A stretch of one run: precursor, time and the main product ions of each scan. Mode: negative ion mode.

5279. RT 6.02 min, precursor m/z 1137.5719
# Dominant (70-100%)
841.469 841.440
# Major (30-70%)
1093.526 841.404
# Minor (10-30%)
1078.080 797.385

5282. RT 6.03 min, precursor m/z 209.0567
# Dominant (70-100%)
102.054 78.959

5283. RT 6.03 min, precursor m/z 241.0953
# Dominant (70-100%)
59.014
# Major (30-70%)
145.063 127.049 96.973 96.966 89.028 78.958 72.993 71.010 62.965

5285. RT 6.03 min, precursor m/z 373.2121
# Dominant (70-100%)
343.196 180.072
# Major (30-70%)
343.212 327.153 326.170 285.119 283.182 257.196 204.909 195.040 186.121 184.112 167.085 164.030 145.100 131.083 113.069 91.022 88.039 61.988 59.015

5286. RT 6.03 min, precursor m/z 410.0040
# Dominant (70-100%)
257.196
# Major (30-70%)
310.873 283.967 222.094 213.974 145.099 126.093

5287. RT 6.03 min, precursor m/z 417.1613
# Dominant (70-100%)
179.051 59.018
# Major (30-70%)
387.137 357.134 283.139 272.087 242.070 228.929 221.072 195.050 179.064 161.051 155.042 145.055 118.046 101.025 89.021

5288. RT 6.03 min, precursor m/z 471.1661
# Dominant (70-100%)
471.163
# Major (30-70%)
409.030 367.131 334.986 303.087 246.983 146.077 115.047

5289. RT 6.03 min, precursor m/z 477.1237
# Dominant (70-100%)
200.058
# Major (30-70%)
290.078 281.110 256.134 235.084 232.009 195.042 164.037 128.035 118.049

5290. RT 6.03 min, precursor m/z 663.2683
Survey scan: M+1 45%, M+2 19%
# Dominant (70-100%)
619.235 619.214
# Major (30-70%)
645.244 601.992 520.970 428.167

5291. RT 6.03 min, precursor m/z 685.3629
# Dominant (70-100%)
685.353
# Major (30-70%)
663.246 641.388 641.242
# Minor (10-30%)
663.275 619.249 542.104 118.047

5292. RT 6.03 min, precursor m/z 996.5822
# Dominant (70-100%)
996.589
# Trace (0-10%)
685.383 685.320 381.109

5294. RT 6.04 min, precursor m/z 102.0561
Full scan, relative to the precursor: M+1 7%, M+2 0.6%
# Dominant (70-100%)
61.990

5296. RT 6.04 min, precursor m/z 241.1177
# Dominant (70-100%)
78.960 59.016
# Major (30-70%)
158.955 114.967 109.028 73.027 71.014 41.000

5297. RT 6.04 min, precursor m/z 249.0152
# Dominant (70-100%)
61.989
# Trace (0-10%)
164.034 159.056 100.039 80.916 75.008 73.020 62.995 62.991 59.016

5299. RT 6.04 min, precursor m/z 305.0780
# Dominant (70-100%)
118.049
# Major (30-70%)
164.041 100.039 74.024 62.988
# Minor (10-30%)
59.016
# Trace (0-10%)
281.107 263.116 235.106 214.060 186.018 169.986 165.048 149.020 141.018 141.008 128.036 113.021 109.040 96.043 78.955 73.020 47.966 44.982

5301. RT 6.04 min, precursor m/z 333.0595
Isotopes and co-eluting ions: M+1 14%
# Dominant (70-100%)
171.004 78.959
# Trace (0-10%)
333.060 188.938 165.045 164.041 152.994 146.067 128.033 96.968

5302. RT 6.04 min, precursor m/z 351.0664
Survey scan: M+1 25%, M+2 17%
# Dominant (70-100%)
164.041
# Minor (10-30%)
171.000 100.039 62.989
# Trace (0-10%)
333.055 309.040 204.913 188.935 162.065 152.998 78.955 47.965

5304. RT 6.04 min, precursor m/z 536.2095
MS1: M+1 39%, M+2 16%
# Dominant (70-100%)
536.209
# Major (30-70%)
506.195
# Minor (10-30%)
518.200 506.224 449.164 429.203 418.163 365.161 365.134 357.120 335.143
# Trace (0-10%)
518.174 489.162 462.157 449.191 432.154 429.215 415.123 400.153 383.133 334.146 260.089 200.076 154.058 113.033 107.014 86.028

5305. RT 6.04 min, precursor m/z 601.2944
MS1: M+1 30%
# Dominant (70-100%)
601.296
# Major (30-70%)
557.265
# Trace (0-10%)
599.399 599.378 583.302 583.268 558.287 558.264 540.244 536.205 506.195 500.238 426.178 416.197 387.156 372.200 372.178 369.151 339.401 329.156 329.138 312.131 298.109 281.105 259.095 258.128 241.074 184.065

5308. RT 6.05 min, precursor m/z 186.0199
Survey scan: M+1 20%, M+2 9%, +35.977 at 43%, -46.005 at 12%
# Dominant (70-100%)
102.063
# Major (30-70%)
74.024

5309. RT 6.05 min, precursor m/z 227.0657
# Dominant (70-100%)
128.033 102.058
# Major (30-70%)
146.043 145.063 128.044 109.040 98.028 59.013
# Minor (10-30%)
183.132 61.990

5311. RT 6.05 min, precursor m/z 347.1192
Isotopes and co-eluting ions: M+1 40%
# Dominant (70-100%)
144.080 115.053
# Major (30-70%)
317.168 317.116 299.098 287.102 255.109 235.103 230.078 201.093 186.091 145.055 135.030 131.044 129.064 128.033 127.046 118.047 116.030 107.013

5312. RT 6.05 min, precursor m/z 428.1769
# Dominant (70-100%)
428.173
# Major (30-70%)
398.174 283.139 283.109 241.092 241.085 185.055 184.074 167.044 155.040 145.062 127.048 126.022 115.054 114.057
# Minor (10-30%)
354.169 341.189 313.115 312.163 308.127 267.078 242.110 224.059 184.061 173.059 173.048 131.083 74.022

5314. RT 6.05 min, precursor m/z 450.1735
# Dominant (70-100%)
155.082
# Major (30-70%)
450.168 414.245 406.168 288.083 286.093 264.090 200.064 199.062 185.090 145.062 118.057 100.034 89.022

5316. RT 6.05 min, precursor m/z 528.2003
# Dominant (70-100%)
179.055 145.060 113.026
# Major (30-70%)
345.120 245.059 148.038 119.037 71.012
# Minor (10-30%)
304.032 263.066 220.091 220.072 161.044 148.032 127.048 118.057 101.021

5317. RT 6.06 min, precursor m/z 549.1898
# Dominant (70-100%)
385.182
# Major (30-70%)
505.219 429.215
# Minor (10-30%)
428.205 384.187 268.106 187.106 166.034
# Trace (0-10%)
504.225 448.214 329.146 328.150 302.158 301.147 285.145 285.136 285.119 284.121 268.087 267.106 231.128 179.051 164.037 145.065 141.068 127.049 119.034 113.027

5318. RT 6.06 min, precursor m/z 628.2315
# Dominant (70-100%)
549.253
# Major (30-70%)
429.209 385.201 384.193
# Minor (10-30%)
610.239 584.283 566.200 566.170 549.286 505.213 429.226 428.208 268.110 245.039 119.031

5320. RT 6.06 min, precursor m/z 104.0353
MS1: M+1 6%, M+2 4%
# Dominant (70-100%)
74.028

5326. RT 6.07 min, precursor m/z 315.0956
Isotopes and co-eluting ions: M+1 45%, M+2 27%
# Dominant (70-100%)
171.010 78.961
# Major (30-70%)
145.065 145.055
# Minor (10-30%)
255.231 167.042 152.998 150.040 128.035 127.045 118.057 109.040 96.972 74.029 74.022 59.012

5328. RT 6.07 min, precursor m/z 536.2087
# Dominant (70-100%)
536.206
# Minor (10-30%)
518.188 506.180 216.134
# Trace (0-10%)
519.170 506.152 462.154 449.164 432.146 415.124 365.153 335.149 315.162 303.138 286.122 260.096 194.043

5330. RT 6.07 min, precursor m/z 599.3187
# Dominant (70-100%)
599.324 548.263
# Major (30-70%)
384.193
# Minor (10-30%)
504.228 428.205 301.160 284.126 267.106 193.100 187.110
# Trace (0-10%)
555.313 549.257 549.227 531.229 530.236 447.198 428.232 414.205 414.182 411.188 396.180 345.165 328.137 311.114 227.102 192.991 165.036

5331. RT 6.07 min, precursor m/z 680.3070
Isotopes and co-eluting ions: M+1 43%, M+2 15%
# Dominant (70-100%)
680.309
# Minor (10-30%)
599.314 556.005
# Trace (0-10%)
651.305 650.298 593.285 548.253 548.214 504.234 460.208 428.214 384.185 333.145 193.091 104.037

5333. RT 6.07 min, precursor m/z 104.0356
# Dominant (70-100%)
74.026

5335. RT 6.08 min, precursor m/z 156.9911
# Dominant (70-100%)
59.014
# Trace (0-10%)
75.026 61.018 58.833

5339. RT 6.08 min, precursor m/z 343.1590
# Dominant (70-100%)
145.057 131.046
# Major (30-70%)
175.080 127.052 118.049 74.023
# Minor (10-30%)
299.127 242.110 237.038 224.095 181.035 171.069 164.036 156.048 155.075 155.051 140.029 138.041 113.071 113.030 109.045 109.033 87.057 83.027

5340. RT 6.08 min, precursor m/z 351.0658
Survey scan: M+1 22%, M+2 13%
# Dominant (70-100%)
164.036
# Major (30-70%)
100.044 62.993
# Minor (10-30%)
188.941 107.013
# Trace (0-10%)
294.894 208.126 182.999 175.065 171.074 156.046 149.013 145.063 131.040 127.043 118.051 74.022 73.016

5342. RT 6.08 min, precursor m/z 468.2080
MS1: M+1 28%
# Dominant (70-100%)
171.078
# Minor (10-30%)
450.183 392.166 323.170 281.100 224.103 211.104 127.089 100.039
# Trace (0-10%)
438.193 392.188 281.115 256.082 238.084 228.920 226.078 211.092 184.076 171.039 167.042 153.062 145.057 126.019 119.033 118.048 101.026 88.039 59.010

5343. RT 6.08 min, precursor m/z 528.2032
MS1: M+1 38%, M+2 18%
# Dominant (70-100%)
179.053 145.063
# Major (30-70%)
220.083 211.110 161.048 119.033 113.023 71.014
# Minor (10-30%)
468.200 438.178 263.089 226.076 179.063 171.078

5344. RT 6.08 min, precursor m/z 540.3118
# Dominant (70-100%)
540.310
# Minor (10-30%)
523.289 426.297 426.262 145.096
# Trace (0-10%)
523.257 522.293 414.134 352.993 113.035 97.038

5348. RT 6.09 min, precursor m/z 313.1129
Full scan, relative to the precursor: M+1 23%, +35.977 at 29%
# Dominant (70-100%)
145.060
# Minor (10-30%)
127.054 107.019 88.043
# Trace (0-10%)
135.054 128.031 109.037 101.069 91.022 84.042

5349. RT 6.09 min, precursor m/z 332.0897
# Dominant (70-100%)
145.062
# Major (30-70%)
164.037 127.052
# Minor (10-30%)
191.061 109.040 100.039 62.993
# Trace (0-10%)
203.079 175.080 171.004 170.997 169.988 167.040 161.046 155.038 152.993 131.040 129.037 128.030 101.069 84.048 78.959 74.026 67.027 42.001

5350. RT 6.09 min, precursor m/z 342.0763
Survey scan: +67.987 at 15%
# Dominant (70-100%)
155.043 145.065
# Major (30-70%)
164.037 118.052
# Minor (10-30%)
186.039 180.062 175.065 156.046 155.066 154.060 138.046 137.037 131.044 128.036 127.051 114.999 109.039 100.039 74.027 42.003

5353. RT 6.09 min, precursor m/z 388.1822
# Dominant (70-100%)
131.046
# Major (30-70%)
358.178 243.138 175.061 164.036 145.057 104.031 101.071 87.053 74.027

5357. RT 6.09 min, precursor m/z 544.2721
# Dominant (70-100%)
500.229
# Major (30-70%)
544.266
# Minor (10-30%)
540.310 540.284 501.254 426.265 418.184 300.168 287.137
# Trace (0-10%)
411.185 104.032

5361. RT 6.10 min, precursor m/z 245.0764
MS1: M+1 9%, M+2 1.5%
# Dominant (70-100%)
74.023
# Major (30-70%)
104.035
# Minor (10-30%)
118.052
# Trace (0-10%)
144.051 126.012 113.039 100.023 87.055 78.960 72.029 72.006

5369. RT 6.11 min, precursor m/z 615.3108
# Dominant (70-100%)
615.304
# Minor (10-30%)
571.280 171.089
# Trace (0-10%)
613.347 572.292 572.251 571.320 482.232 482.207 392.160 371.195 216.098 197.092 175.061

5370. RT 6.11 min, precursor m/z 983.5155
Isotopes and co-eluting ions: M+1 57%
# Dominant (70-100%)
983.507
# Trace (0-10%)
980.425 939.021 922.009 615.307 571.284 571.263

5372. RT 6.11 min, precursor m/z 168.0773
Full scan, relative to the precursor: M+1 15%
# Dominant (70-100%)
80.970

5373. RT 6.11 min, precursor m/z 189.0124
# Dominant (70-100%)
61.990
# Minor (10-30%)
74.023
# Trace (0-10%)
104.034 101.982 82.028 45.993

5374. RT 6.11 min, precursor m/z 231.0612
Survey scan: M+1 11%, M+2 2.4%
# Dominant (70-100%)
104.034 74.023
# Minor (10-30%)
100.020
# Trace (0-10%)
144.041 130.033 72.025 72.011 43.000

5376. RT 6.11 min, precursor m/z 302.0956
# Dominant (70-100%)
131.046
# Major (30-70%)
87.055 74.027
# Minor (10-30%)
175.069
# Trace (0-10%)
180.066 153.064 145.067 140.027 128.033 118.047 113.077 112.036 104.027

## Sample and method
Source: Homo sapiens
MS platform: ABI Sciex 6600 TripleTOF
Preparation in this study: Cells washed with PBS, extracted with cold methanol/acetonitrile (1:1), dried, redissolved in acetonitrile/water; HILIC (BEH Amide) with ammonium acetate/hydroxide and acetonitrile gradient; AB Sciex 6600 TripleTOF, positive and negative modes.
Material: Cultured cells
Genotype: wild type
Strain: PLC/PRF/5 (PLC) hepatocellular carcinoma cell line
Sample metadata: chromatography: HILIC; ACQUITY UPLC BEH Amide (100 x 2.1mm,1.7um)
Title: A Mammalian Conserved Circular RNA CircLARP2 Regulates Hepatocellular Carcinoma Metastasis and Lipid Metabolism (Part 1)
